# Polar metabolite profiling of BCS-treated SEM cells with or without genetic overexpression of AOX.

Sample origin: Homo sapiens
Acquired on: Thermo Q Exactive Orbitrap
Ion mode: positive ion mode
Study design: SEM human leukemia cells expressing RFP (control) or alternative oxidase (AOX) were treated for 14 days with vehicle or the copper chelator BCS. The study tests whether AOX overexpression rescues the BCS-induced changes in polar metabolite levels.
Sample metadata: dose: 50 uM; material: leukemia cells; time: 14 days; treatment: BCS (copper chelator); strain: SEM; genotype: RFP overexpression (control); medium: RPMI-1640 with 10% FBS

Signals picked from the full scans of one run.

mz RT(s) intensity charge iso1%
367.091 696 1.3e5 - -
290.145 696 1.1e5 - -
427.097 696 8.7e4 - -
618.318 696 5.7e4 - -
450.064 697 5.0e4 - -
432.053 697 4.4e4 - -
250.050 697 3.5e4 - -
146.165 699 2.4e5 - -
484.274 699 9.3e4 1 22
537.037 699 7.4e4 - -
126.055 699 7.3e4 - -
142.122 699 4.2e4 - -
472.046 699 3.4e4 - -
203.150 700 3.3e5 1 11
243.964 700 8.2e4 - -
188.175 702 2.5e5 1 11
648.130 702 5.0e4 - -
142.948 702 4.4e4 - -
645.126 703 1.0e5 1 31
823.422 703 3.4e4 - -
340.079 705 1.1e5 - -
270.147 705 8.4e4 - -
157.170 705 6.8e4 - -
344.107 705 4.8e4 - -
255.008 706 1.0e5 - -
193.008 706 7.0e4 - -
740.005 706 3.5e4 - -
174.997 708 1.6e5 - -
211.018 708 1.0e5 - -
618.193 708 9.7e4 - -
238.037 708 8.0e4 - -
487.027 708 4.8e4 - -
465.031 708 4.1e4 - -
123.040 711 2.5e5 1 11
617.691 711 5.2e4 - -
166.064 711 3.4e4 - -
195.025 713 1.1e5 - -
706.362 713 8.6e4 - -
618.318 713 7.2e4 - -
830.503 713 4.8e4 - -
